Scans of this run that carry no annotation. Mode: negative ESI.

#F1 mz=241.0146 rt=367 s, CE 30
peak_mz:
59.015,99.944,114.972,115.026,127.052,158.963,159.021
int:
974,127,612,204,286,999,240

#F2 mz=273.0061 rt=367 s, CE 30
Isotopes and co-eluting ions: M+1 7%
peak_mz:
82.973,149.032,150.015,150.023,167.042,188.939,188.959,206.944,228.932,255.979
int:
58,18,36,40,80,999,15,10,25,12

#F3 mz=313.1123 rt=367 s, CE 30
peak_mz:
127.049,128.030,145.062,149.031,150.014,162.958,166.942,167.042,188.939,207.033,228.918,255.977,272.909,273.012
int:
246,70,487,76,153,331,54,738,999,403,126,249,240,309

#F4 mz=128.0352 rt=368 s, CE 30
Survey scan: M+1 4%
peak_mz:
46.000
int:
999

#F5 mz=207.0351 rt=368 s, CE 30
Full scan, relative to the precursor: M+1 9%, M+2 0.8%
peak_mz:
41.998,60.017,82.975,100.973,122.959,122.966,127.049,150.016,167.035,167.046
int:
222,212,999,207,228,228,464,252,266,664

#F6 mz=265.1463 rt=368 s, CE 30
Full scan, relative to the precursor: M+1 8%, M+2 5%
peak_mz:
59.014,79.957,96.959,100.974,182.922
int:
458,64,915,192,999

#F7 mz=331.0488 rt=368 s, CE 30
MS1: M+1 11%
peak_mz:
59.014,99.008,141.016,150.013,167.038,186.956,204.972,248.983,248.989
int:
456,118,212,73,480,162,999,187,94

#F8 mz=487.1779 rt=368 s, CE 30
peak_mz:
145.058
int:
999

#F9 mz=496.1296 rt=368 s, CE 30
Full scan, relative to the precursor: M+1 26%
peak_mz:
351.966,396.057,469.125
int:
533,847,999

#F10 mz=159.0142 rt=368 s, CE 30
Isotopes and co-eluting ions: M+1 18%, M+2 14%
peak_mz:
59.016,99.927,116.926
int:
999,268,58

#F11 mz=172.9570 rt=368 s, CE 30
peak_mz:
76.969,136.936,154.951
int:
319,999,420

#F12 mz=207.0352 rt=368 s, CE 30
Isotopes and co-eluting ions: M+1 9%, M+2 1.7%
peak_mz:
42.001,56.994,59.985,82.974,100.972,122.968,127.056,128.038,150.016,167.041,167.050
int:
175,544,349,820,634,999,406,204,441,582,349

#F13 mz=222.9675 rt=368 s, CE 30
peak_mz:
59.014,100.975,138.935,141.013,182.918
int:
999,20,14,19,24

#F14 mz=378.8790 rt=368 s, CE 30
peak_mz:
145.061,167.043,188.940,255.980,272.911,273.015,290.893,294.901,334.890
int:
324,521,185,896,999,703,229,769,656

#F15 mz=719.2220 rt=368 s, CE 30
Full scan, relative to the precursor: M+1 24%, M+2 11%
peak_mz:
455.123,569.165,719.213
int:
148,60,999

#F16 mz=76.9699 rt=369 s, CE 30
peak_mz:
59.969,76.971
int:
999,116

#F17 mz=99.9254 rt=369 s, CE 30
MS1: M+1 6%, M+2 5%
peak_mz:
41.999,60.017,60.021
int:
209,250,999

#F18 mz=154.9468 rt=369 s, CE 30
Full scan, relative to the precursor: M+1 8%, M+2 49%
peak_mz:
59.014,59.819,59.967,76.970
int:
999,15,15,55

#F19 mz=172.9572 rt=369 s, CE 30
peak_mz:
76.968,136.938,154.943,154.958
int:
105,999,31,37

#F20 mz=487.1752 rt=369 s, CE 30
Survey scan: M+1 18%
peak_mz:
145.059
int:
999

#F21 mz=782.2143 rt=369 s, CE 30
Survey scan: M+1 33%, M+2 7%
peak_mz:
61.991,722.233,755.347
int:
999,546,558

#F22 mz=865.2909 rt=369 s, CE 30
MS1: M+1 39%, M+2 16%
peak_mz:
145.066,719.225,865.279
int:
15,999,71

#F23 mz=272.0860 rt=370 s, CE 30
peak_mz:
104.043,109.042,127.049,145.061
int:
301,463,999,534

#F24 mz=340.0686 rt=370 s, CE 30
peak_mz:
140.022,150.015,248.972,248.985
int:
250,323,999,833

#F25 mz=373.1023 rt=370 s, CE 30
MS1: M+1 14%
peak_mz:
112.039,233.043,288.894,319.085
int:
430,621,662,999

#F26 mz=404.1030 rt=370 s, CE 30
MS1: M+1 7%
peak_mz:
61.992
int:
999

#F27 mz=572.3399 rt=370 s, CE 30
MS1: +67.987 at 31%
peak_mz:
130.086,542.331
int:
978,999

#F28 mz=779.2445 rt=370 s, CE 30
peak_mz:
569.180,719.224,734.793
int:
34,999,13

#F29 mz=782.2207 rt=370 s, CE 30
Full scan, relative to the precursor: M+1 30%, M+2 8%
peak_mz:
61.988,782.224
int:
131,999

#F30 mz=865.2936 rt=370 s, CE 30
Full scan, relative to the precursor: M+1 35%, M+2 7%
peak_mz:
145.061,719.227
int:
22,999

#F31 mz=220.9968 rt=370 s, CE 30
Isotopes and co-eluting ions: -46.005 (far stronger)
peak_mz:
59.015
int:
999

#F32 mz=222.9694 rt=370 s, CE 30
peak_mz:
59.014,100.970,138.930,141.014,182.922
int:
999,26,78,12,69

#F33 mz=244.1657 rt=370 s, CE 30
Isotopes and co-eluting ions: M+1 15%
peak_mz:
130.064
int:
999

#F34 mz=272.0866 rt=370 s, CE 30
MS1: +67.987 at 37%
peak_mz:
74.023
int:
999

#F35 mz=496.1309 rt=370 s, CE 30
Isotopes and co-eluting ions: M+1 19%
peak_mz:
396.064,452.212,469.117
int:
184,196,999

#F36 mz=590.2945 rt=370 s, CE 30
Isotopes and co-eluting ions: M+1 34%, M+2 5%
peak_mz:
506.827,560.281,572.326,590.300
int:
296,467,315,999

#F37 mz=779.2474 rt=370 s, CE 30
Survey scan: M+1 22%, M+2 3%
peak_mz:
569.184,719.225,719.279
int:
27,999,30

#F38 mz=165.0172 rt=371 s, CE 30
peak_mz:
59.015
int:
999

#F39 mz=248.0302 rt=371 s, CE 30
peak_mz:
59.012,70.959,107.062
int:
182,999,245

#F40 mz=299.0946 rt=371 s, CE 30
peak_mz:
59.008,59.014,109.044,113.028,114.016,127.051,131.054,145.064,156.986,173.014,216.997
int:
146,620,99,404,304,428,435,229,357,999,839

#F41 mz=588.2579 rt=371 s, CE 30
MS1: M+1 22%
peak_mz:
588.264
int:
999

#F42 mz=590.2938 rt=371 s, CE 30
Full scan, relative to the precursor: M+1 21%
peak_mz:
506.844,526.221,560.277,590.291
int:
64,65,671,999

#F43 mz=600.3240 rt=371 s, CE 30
peak_mz:
582.321
int:
999

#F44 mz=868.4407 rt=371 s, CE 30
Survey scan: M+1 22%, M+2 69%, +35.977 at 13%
peak_mz:
722.229,850.422,850.459,868.434
int:
965,698,523,999

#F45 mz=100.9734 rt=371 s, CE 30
peak_mz:
56.988,56.996,60.996
int:
60,422,999

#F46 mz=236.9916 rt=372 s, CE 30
peak_mz:
61.989,65.998,100.927,116.928,158.957,176.980
int:
104,214,133,999,665,527

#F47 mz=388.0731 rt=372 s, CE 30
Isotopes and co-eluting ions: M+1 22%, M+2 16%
peak_mz:
101.997,195.069,241.069
int:
975,674,999

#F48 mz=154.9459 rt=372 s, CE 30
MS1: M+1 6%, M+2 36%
peak_mz:
59.014,76.976
int:
999,28

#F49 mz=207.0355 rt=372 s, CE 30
peak_mz:
42.001,83.052,100.974,122.954
int:
584,205,566,999

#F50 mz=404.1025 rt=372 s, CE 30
peak_mz:
61.989
int:
999

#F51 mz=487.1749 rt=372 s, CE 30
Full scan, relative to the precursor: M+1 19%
peak_mz:
71.015,73.030,89.026,101.023,113.021,119.041,127.050,145.061,161.045,179.056,221.067
int:
16,11,35,41,66,27,70,999,150,33,190

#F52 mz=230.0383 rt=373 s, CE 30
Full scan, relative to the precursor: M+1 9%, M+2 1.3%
peak_mz:
61.988,109.043,122.967,127.050,128.036,145.058,168.050
int:
999,43,34,186,76,124,53

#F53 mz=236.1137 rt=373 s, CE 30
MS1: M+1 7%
peak_mz:
61.988
int:
999

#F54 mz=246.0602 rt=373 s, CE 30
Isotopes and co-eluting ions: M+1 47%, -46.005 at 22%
peak_mz:
61.987
int:
999

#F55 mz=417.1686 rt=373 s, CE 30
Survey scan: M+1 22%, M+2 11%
peak_mz:
145.064,170.060,187.076,264.056,270.108,273.012,294.890,334.892,373.162
int:
751,433,341,405,205,275,999,608,160

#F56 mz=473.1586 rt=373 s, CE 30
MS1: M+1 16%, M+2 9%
peak_mz:
101.022,113.034,131.045,161.043,221.067,227.047
int:
45,119,999,123,22,112

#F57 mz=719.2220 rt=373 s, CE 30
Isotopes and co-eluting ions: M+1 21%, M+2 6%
peak_mz:
719.172,719.223,719.368
int:
42,999,298

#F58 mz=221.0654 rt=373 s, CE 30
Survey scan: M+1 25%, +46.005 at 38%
peak_mz:
59.015,178.983
int:
999,326

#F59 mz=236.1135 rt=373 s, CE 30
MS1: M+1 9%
peak_mz:
61.990
int:
999

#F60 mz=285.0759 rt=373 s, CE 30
peak_mz:
59.014,113.034
int:
722,999

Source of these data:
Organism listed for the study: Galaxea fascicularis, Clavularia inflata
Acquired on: ABI Sciex 6600 TripleTOF
Preparation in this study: Frozen holobiont ground, extracted with methanol/acetonitrile/water (2:2:1), dried, reconstituted in acetonitrile/water; HILIC (BEH Amide) LC-MS/MS on TripleTOF 6600, IDA, positive and negative modes.
Time: 72 h
Material: whole coral holobiont
Treatment: control (27 °C)
Method: HILIC, negative mode
This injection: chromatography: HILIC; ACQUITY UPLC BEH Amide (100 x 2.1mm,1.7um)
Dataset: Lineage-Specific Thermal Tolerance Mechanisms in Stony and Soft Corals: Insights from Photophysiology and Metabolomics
